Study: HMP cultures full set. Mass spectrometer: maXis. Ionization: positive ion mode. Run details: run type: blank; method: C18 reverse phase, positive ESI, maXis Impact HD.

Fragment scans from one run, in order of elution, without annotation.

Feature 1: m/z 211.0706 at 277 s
m/z 211.0708 = 100, 86.0664 = 18, 154.0204 = 15, 138.0802 = 8, 114.0511 = 5, 196.9506 = 4, 165.0284 = 3, 184.0860 = 3, 185.0896 = 3, 192.0051 = 3, 181.9453 = 2, 98.0278 = 2, 129.0186 = 2, 183.0849 = 2.

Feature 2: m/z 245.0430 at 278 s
m/z 245.0422 = 100, 120.0374 = 31, 154.0215 = 20, 160.9372 = 9, 116.9728 = 7, 199.0534 = 7, 76.9882 = 6, 84.9322 = 6, 150.8444 = 6, 113.0684 = 6, 138.0065 = 6, 156.0083 = 6, 176.0344 = 6, 234.0402 = 6.

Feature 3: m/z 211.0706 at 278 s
m/z 211.0695 = 100, 86.0667 = 17, 114.0512 = 8, 183.0818 = 6, 98.0256 = 5, 180.0597 = 3, 138.0810 = 3, 154.0147 = 3, 155.0263 = 3, 84.9285 = 2, 157.8872 = 2, 155.1006 = 2, 125.9389 = 2.

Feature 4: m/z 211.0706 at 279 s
m/z 211.0706 = 100, 86.0660 = 13, 183.0834 = 6, 98.0273 = 5, 138.0812 = 4, 155.0214 = 4, 87.0667 = 3, 130.9502 = 3, 166.8884 = 2, 167.0996 = 2, 140.9925 = 2, 156.0367 = 2, 127.0419 = 2, 180.0225 = 2.

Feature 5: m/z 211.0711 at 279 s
m/z 211.0705 = 100, 86.0667 = 18, 154.0232 = 15, 138.0801 = 5, 183.0860 = 3, 155.0257 = 3, 86.0449 = 3, 139.0898 = 2, 86.0851 = 2, 80.0198 = 2, 98.0313 = 2, 125.9374 = 2, 195.0094 = 2, 146.9451 = 2.

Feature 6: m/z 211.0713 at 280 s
m/z 211.0726 = 100, 86.0656 = 19, 98.0290 = 11, 183.0835 = 7, 138.0798 = 7, 153.0202 = 5, 183.1039 = 5, 87.0578 = 4, 112.0483 = 4, 185.1153 = 4, 154.0100 = 3, 125.9459 = 3, 149.0539 = 3, 155.0927 = 3.

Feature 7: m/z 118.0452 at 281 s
m/z 118.0454 = 100, 94.9861 = 11, 76.9096 = 6, 85.9134 = 5.

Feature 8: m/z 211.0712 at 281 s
m/z 211.0719 = 100, 154.0228 = 13, 86.0675 = 10, 183.0815 = 8, 138.0820 = 6, 185.0564 = 3, 155.1029 = 3, 111.9887 = 3, 185.1126 = 3, 189.0838 = 3, 209.0559 = 3, 208.9744 = 2, 125.0293 = 2, 188.0049 = 2.

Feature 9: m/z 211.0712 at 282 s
m/z 211.0719 = 100, 86.0658 = 10, 154.0233 = 10, 183.0835 = 7, 98.0251 = 5, 114.0498 = 4, 167.1027 = 3, 145.9390 = 3, 194.0479 = 3, 143.0609 = 2, 127.0488 = 2, 184.0894 = 2, 153.0163 = 2, 140.0950 = 2.

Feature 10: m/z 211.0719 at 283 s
m/z 211.0725 = 100, 183.0857 = 13, 86.0650 = 13, 98.0252 = 10, 154.0192 = 10, 114.0531 = 7, 138.0849 = 6, 99.0342 = 5, 171.1533 = 5, 121.0297 = 4, 137.0245 = 4, 99.9518 = 4, 129.0497 = 3, 155.0993 = 3.

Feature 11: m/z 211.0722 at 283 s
m/z 211.0724 = 100, 86.0658 = 23, 183.0884 = 7, 98.0289 = 7, 138.0824 = 5, 154.0144 = 3, 155.0956 = 2, 114.0602 = 2, 87.0689 = 2, 166.0634 = 2, 114.0314 = 2, 165.0855 = 2, 155.0252 = 1, 195.0434 = 1.

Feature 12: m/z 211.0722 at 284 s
m/z 211.0729 = 100, 86.0667 = 15, 154.0220 = 6, 98.0251 = 5, 183.0859 = 3, 114.0521 = 3, 155.1035 = 2, 185.1013 = 2, 142.9571 = 2, 102.0588 = 1, 138.0081 = 1, 174.9360 = 1, 165.0473 = 1, 196.0119 = 1.

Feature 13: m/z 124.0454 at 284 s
m/z 124.0442 = 100, 84.9283 = 14, 81.0086 = 12, 83.0327 = 11, 116.9262 = 10, 121.9818 = 9, 84.0148 = 8, 113.9300 = 8, 84.9161 = 7.

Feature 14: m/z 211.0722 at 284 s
m/z 211.0722 = 100, 86.0686 = 14, 183.0871 = 13, 154.0253 = 6, 184.0906 = 4, 98.0328 = 3, 95.0498 = 3, 110.0200 = 2, 165.0860 = 2, 87.0690 = 2, 125.9462 = 2, 132.9958 = 2, 139.0241 = 2, 182.0722 = 2.

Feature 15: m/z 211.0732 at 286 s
m/z 211.0731 = 100, 86.0666 = 19, 154.0235 = 6, 183.0819 = 6, 98.0257 = 4, 141.0574 = 3, 114.0399 = 2, 166.0653 = 2, 184.1040 = 2, 138.0885 = 2, 169.0083 = 2, 139.0873 = 2, 167.0220 = 2, 149.8828 = 2.

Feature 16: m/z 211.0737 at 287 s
m/z 211.0745 = 100, 86.0673 = 13, 98.0271 = 6, 138.0824 = 4, 154.0233 = 3, 183.0824 = 3, 166.0662 = 2, 110.0200 = 1, 126.0867 = 1, 97.0300 = 1, 127.0455 = 1, 140.0970 = 1, 150.9223 = 1, 167.1000 = 1.

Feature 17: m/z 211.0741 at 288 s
m/z 211.0744 = 100, 86.0669 = 18, 98.0278 = 6, 183.0916 = 4, 185.1047 = 4, 155.0285 = 2, 164.9296 = 2, 195.0194 = 2, 154.0213 = 2, 155.1055 = 2, 157.9803 = 2, 178.0094 = 2, 114.0521 = 2, 127.0401 = 2.

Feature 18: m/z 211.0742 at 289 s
m/z 211.0737 = 100, 86.0657 = 13, 183.0901 = 7, 155.1017 = 4, 138.0815 = 3, 155.0276 = 3, 114.0573 = 2, 99.0335 = 1, 188.9046 = 1, 84.0177 = 1, 115.0519 = 1, 98.0089 = 1, 128.0493 = 1, 137.0258 = 1.

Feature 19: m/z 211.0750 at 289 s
m/z 211.0751 = 100, 86.0683 = 33, 98.0254 = 15, 183.0890 = 11, 154.0217 = 9, 87.0733 = 4, 155.0312 = 4, 139.0843 = 4, 137.0230 = 3, 179.0147 = 3, 138.0805 = 3, 97.9585 = 3, 100.9595 = 3, 114.0567 = 3.

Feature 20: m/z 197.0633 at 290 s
m/z 197.0639 = 100, 124.0739 = 10, 169.0798 = 7, 142.0960 = 7, 98.0312 = 6, 165.9996 = 5, 136.0556 = 4, 132.8757 = 4, 143.9457 = 4, 112.0406 = 4, 120.0409 = 4, 156.9354 = 3, 155.0257 = 3, 161.0395 = 3.

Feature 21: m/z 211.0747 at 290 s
m/z 211.0743 = 100, 86.0685 = 27, 183.0868 = 12, 98.0285 = 12, 155.0222 = 5, 167.0696 = 4, 84.9321 = 4, 199.0104 = 3, 155.1050 = 3, 158.9244 = 3, 100.0423 = 3, 165.0077 = 3, 123.0627 = 3, 133.9233 = 3.

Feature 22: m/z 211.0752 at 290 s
m/z 211.0749 = 100, 86.0684 = 19, 154.0217 = 11, 114.0514 = 8, 98.0280 = 7, 138.0766 = 5, 166.0731 = 3, 153.0143 = 3, 193.8179 = 3, 155.1137 = 2, 127.0483 = 2, 169.0203 = 2, 184.0961 = 2, 183.0856 = 2.

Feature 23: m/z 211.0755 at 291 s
m/z 211.0758 = 100, 86.0717 = 11, 154.0238 = 10, 114.0523 = 9, 98.0250 = 7, 86.0542 = 4, 168.0914 = 4, 183.0932 = 4, 155.1028 = 4, 169.0041 = 3, 110.0561 = 3, 120.0452 = 3, 87.0699 = 3, 84.9846 = 3.

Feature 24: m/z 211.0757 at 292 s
m/z 211.0757 = 100, 86.0685 = 27, 183.0828 = 6, 98.0308 = 5, 155.1072 = 5, 182.0650 = 3, 154.0247 = 3, 125.0328 = 3, 82.9371 = 3, 124.9949 = 3, 138.0820 = 3, 182.1045 = 3, 192.0412 = 3, 127.0108 = 2.

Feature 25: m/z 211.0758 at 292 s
m/z 211.0757 = 100, 86.0694 = 16, 98.0270 = 8, 183.0894 = 5, 138.0846 = 5, 167.0863 = 2, 110.0223 = 2, 99.0269 = 2, 87.0728 = 2, 126.9259 = 2, 84.0584 = 2, 114.0511 = 2, 142.9857 = 2, 125.0256 = 1.

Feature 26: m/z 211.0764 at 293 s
m/z 211.0762 = 100, 86.0684 = 21, 183.0913 = 7, 98.0244 = 3, 153.0173 = 3, 195.0077 = 3, 154.0220 = 3, 155.1042 = 2, 167.0249 = 2, 133.0348 = 2, 133.9482 = 2, 190.9899 = 2, 111.9920 = 2, 180.2004 = 2.

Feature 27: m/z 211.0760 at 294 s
m/z 211.0766 = 100, 86.0685 = 18, 98.0283 = 7, 183.0887 = 6, 114.0560 = 4, 154.0220 = 3, 111.0288 = 3, 151.0314 = 2, 153.0204 = 2, 81.0456 = 2, 102.0508 = 2, 138.0788 = 2, 184.0968 = 2, 137.0263 = 2.

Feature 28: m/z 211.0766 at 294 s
m/z 211.0767 = 100, 183.0892 = 15, 86.0686 = 12, 154.0237 = 8, 98.0259 = 5, 127.0386 = 3, 125.0309 = 3, 88.9264 = 2, 138.0799 = 2, 114.0550 = 2, 130.9546 = 2, 113.0555 = 2, 87.0741 = 2, 140.0055 = 2.

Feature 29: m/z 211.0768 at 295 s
m/z 211.0773 = 100, 86.0680 = 22, 183.0921 = 13, 98.0277 = 10, 114.0588 = 4, 154.0240 = 4, 195.0162 = 4, 155.1053 = 4, 133.0589 = 4, 84.9310 = 3, 169.0444 = 3, 139.0892 = 3, 99.0314 = 3, 81.0394 = 3.

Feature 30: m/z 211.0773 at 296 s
m/z 211.0769 = 100, 98.0283 = 11, 114.0556 = 7, 86.0652 = 7, 138.0867 = 5, 154.0238 = 5, 183.0886 = 3, 169.0040 = 3, 153.0182 = 2, 99.9569 = 2, 155.1093 = 2, 84.0525 = 2, 198.9137 = 2, 194.0524 = 2.

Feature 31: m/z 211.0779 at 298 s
m/z 211.0777 = 100, 86.0702 = 11, 138.0840 = 10, 154.0263 = 8, 98.0306 = 5, 114.0573 = 4, 183.0936 = 4, 117.9180 = 3, 169.0224 = 3, 115.9923 = 3, 125.9450 = 2, 153.0201 = 2, 184.0878 = 2, 144.9643 = 2.

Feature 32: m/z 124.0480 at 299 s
m/z 124.0493 = 100, 108.9968 = 16, 81.9156 = 11, 84.9316 = 9, 105.0111 = 5.

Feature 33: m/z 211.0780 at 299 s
m/z 211.0776 = 100, 86.0692 = 19, 138.0816 = 17, 183.0945 = 12, 154.0268 = 11, 98.0316 = 7, 139.0877 = 6, 114.0567 = 6, 155.0297 = 5, 96.9979 = 4, 85.0331 = 3, 137.8972 = 3, 194.0386 = 3, 167.0065 = 3.

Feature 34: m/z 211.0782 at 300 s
m/z 211.0786 = 100, 86.0701 = 18, 138.0914 = 8, 183.0922 = 8, 98.0285 = 8, 114.0561 = 5, 127.0488 = 4, 97.0704 = 3, 185.1068 = 3, 109.0421 = 3, 155.1108 = 3, 168.0706 = 3, 140.1128 = 3, 151.0720 = 3.

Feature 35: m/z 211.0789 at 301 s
m/z 211.0787 = 100, 86.0699 = 25, 114.0564 = 6, 154.0267 = 4, 194.0590 = 2, 98.0280 = 2, 149.0147 = 2, 147.0100 = 2, 130.9598 = 2, 195.1129 = 2, 97.0349 = 2, 138.9766 = 1, 156.9845 = 1, 113.0374 = 1.

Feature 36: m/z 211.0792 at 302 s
m/z 211.0785 = 100, 86.0701 = 18, 154.0251 = 7, 138.0840 = 6, 98.0290 = 6, 183.0888 = 5, 184.0996 = 4, 175.8974 = 3, 132.9786 = 3, 126.0427 = 3, 135.9674 = 3, 200.0485 = 2, 113.0356 = 2, 137.0645 = 2.

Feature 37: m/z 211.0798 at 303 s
m/z 211.0796 = 100, 86.0708 = 32, 98.0291 = 12, 138.0851 = 11, 183.0881 = 10, 154.0281 = 6, 184.0968 = 5, 157.0493 = 4, 164.0629 = 4, 114.0563 = 4, 115.9315 = 3, 111.9881 = 3, 153.0144 = 3, 169.0176 = 3.

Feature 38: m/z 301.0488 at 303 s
m/z 301.0490 = 100, 185.9887 = 15, 176.8683 = 13, 254.8815 = 13, 119.0473 = 13, 184.9920 = 13, 299.1555 = 12, 199.0449 = 11, 247.8801 = 10, 292.8550 = 10, 261.0793 = 10, 155.0528 = 10, 175.0491 = 8, 267.9682 = 8.

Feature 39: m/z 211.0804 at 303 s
m/z 211.0797 = 100, 86.0699 = 29, 183.0956 = 6, 98.0302 = 5, 189.0280 = 3, 154.0286 = 3, 172.0322 = 2, 138.0817 = 2, 87.0787 = 2, 114.0584 = 2, 127.0475 = 2, 150.9982 = 2, 142.9349 = 2, 157.0476 = 1.

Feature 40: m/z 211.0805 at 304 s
m/z 211.0798 = 100, 86.0708 = 27, 98.0341 = 16, 183.0923 = 10, 138.0918 = 6, 154.0274 = 6, 155.1083 = 5, 139.0890 = 3, 76.9105 = 3, 93.0406 = 3, 127.0486 = 3, 150.9340 = 3, 180.0257 = 3, 189.9928 = 3.

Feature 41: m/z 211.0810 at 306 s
m/z 211.0812 = 100, 86.0705 = 18, 98.0298 = 17, 138.0872 = 5, 183.0908 = 4, 87.0731 = 3, 192.0533 = 3, 154.0264 = 3, 114.0540 = 2, 188.0722 = 2, 184.0997 = 2, 200.9138 = 2, 127.9477 = 2, 119.9153 = 2.

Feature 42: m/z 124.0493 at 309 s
m/z 124.0512 = 100, 84.9331 = 9, 99.9132 = 9, 94.0387 = 8, 80.0280 = 7.

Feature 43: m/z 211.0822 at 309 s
m/z 211.0836 = 100, 86.0730 = 10, 154.0288 = 7, 138.0929 = 5, 183.0930 = 3, 153.0166 = 3, 194.0683 = 3, 187.0054 = 3, 189.0361 = 2, 127.0490 = 2, 155.1142 = 2, 140.1098 = 2, 98.0301 = 2, 87.0714 = 2.

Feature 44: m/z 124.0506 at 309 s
m/z 124.0496 = 100, 84.9377 = 22, 102.9301 = 11.

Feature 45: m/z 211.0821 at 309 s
m/z 211.0838 = 100, 86.0707 = 11, 154.0282 = 10, 183.0945 = 8, 138.0886 = 5, 95.0586 = 4, 98.0325 = 3, 166.0764 = 3, 97.0374 = 3, 84.9284 = 3, 184.1001 = 2, 194.0688 = 2, 110.0368 = 2, 135.0568 = 2.

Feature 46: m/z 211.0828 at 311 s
m/z 211.0833 = 100, 86.0707 = 14, 183.0989 = 8, 138.0920 = 4, 87.0670 = 3, 98.0308 = 3, 126.0169 = 2, 169.0662 = 2, 154.0316 = 2, 185.0590 = 2, 114.0569 = 2, 123.0490 = 2, 139.0965 = 2, 84.9370 = 2.

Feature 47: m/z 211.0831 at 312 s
m/z 211.0829 = 100, 183.0936 = 11, 98.0297 = 10, 154.0304 = 10, 114.0571 = 7, 86.0699 = 6, 155.0967 = 4, 183.0708 = 4, 192.1267 = 4, 139.0849 = 4, 138.0901 = 3, 124.0709 = 3, 155.0262 = 3, 120.9903 = 3.

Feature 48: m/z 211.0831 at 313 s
m/z 211.0831 = 100, 98.0298 = 12, 114.0582 = 11, 86.0710 = 11, 183.0956 = 5, 139.0891 = 4, 138.0891 = 4, 126.0084 = 3, 166.0744 = 3, 131.0358 = 3, 107.0538 = 3, 154.0380 = 3, 198.0407 = 3, 122.0500 = 3.

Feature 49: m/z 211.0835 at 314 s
m/z 211.0834 = 100, 86.0691 = 29, 154.0283 = 12, 138.0863 = 10, 98.0328 = 6, 155.1049 = 4, 74.9107 = 4, 99.0276 = 4, 116.9638 = 3, 98.0167 = 3, 131.8963 = 3, 196.0274 = 3, 142.0348 = 3, 153.0222 = 3.

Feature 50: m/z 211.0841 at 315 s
m/z 211.0846 = 100, 86.0721 = 16, 98.0320 = 11, 154.0313 = 6, 138.1042 = 3, 188.0293 = 3, 97.0660 = 2, 184.0971 = 2, 183.0969 = 2, 175.0856 = 2, 139.0880 = 2, 167.0993 = 2, 114.0552 = 2, 168.9076 = 1.

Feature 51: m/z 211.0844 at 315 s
m/z 211.0853 = 100, 86.0710 = 17, 98.0316 = 15, 154.0258 = 6, 193.0566 = 5, 154.9579 = 3, 202.0192 = 3, 187.0510 = 3, 84.9318 = 3, 115.0411 = 3, 125.9478 = 2, 123.0480 = 2, 80.0295 = 2, 114.0570 = 2.

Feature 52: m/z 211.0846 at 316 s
m/z 211.0846 = 100, 86.0721 = 15, 154.0291 = 10, 98.0349 = 7, 138.0912 = 4, 183.0994 = 3, 177.0590 = 3, 87.0754 = 3, 127.0592 = 3, 110.9102 = 3, 125.0359 = 3, 195.0857 = 2, 137.0726 = 2, 174.9296 = 2.

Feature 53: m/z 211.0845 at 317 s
m/z 211.0836 = 100, 86.0711 = 11, 98.0326 = 8, 183.0982 = 7, 175.0500 = 5, 138.0897 = 4, 155.1086 = 4, 97.0734 = 4, 195.0555 = 4, 123.0564 = 3, 82.0408 = 3, 137.0696 = 3, 154.0116 = 2, 158.9500 = 2.

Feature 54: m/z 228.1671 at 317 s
m/z 228.1703 = 100, 181.0475 = 20, 88.0486 = 11, 110.0410 = 8, 102.0642 = 8, 126.0288 = 8, 190.8433 = 8, 122.0473 = 7, 192.9702 = 6, 115.9246 = 6, 152.9211 = 5, 201.0555 = 5, 141.0647 = 4, 184.0606 = 4.

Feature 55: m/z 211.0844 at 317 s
m/z 211.0845 = 100, 183.0965 = 11, 98.0291 = 7, 114.0568 = 5, 138.0883 = 4, 86.0661 = 4, 166.0786 = 3, 194.0618 = 2, 84.9352 = 2, 164.9969 = 2, 150.0850 = 2, 97.9426 = 1, 111.9899 = 1, 112.0413 = 1.

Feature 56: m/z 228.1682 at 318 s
m/z 228.1660 = 100, 181.0473 = 48, 88.0514 = 18, 85.0183 = 14, 125.0311 = 13, 198.8733 = 11, 116.1028 = 10, 189.8602 = 10, 83.0596 = 9, 182.0487 = 9, 200.0638 = 9, 116.0753 = 8, 120.9246 = 7, 216.9418 = 7.

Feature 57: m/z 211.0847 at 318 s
m/z 211.0844 = 100, 86.0716 = 13, 183.0984 = 10, 98.0327 = 9, 154.0282 = 5, 139.0926 = 5, 157.0164 = 3, 170.0810 = 3, 85.0166 = 2, 84.0182 = 2, 87.0775 = 2, 100.9992 = 2, 127.0474 = 2, 194.0612 = 2.

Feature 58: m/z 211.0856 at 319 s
m/z 211.0860 = 100, 86.0727 = 11, 98.0336 = 8, 183.0982 = 8, 155.0956 = 2, 117.9636 = 2, 187.0599 = 2, 154.0290 = 2, 155.1177 = 2, 152.9742 = 1, 114.0581 = 1, 127.0497 = 1, 150.0292 = 1, 149.9024 = 1.

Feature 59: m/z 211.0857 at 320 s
m/z 211.0869 = 100, 86.0722 = 16, 98.0312 = 15, 138.0886 = 6, 114.0606 = 5, 155.1095 = 4, 139.0969 = 4, 183.0969 = 3, 127.0522 = 3, 154.0281 = 3, 185.1151 = 3, 179.0724 = 3, 82.0400 = 2, 111.0417 = 2.

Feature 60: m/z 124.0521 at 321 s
m/z 124.0517 = 100, 109.9300 = 10, 113.9325 = 10, 84.9375 = 8, 109.9122 = 8.
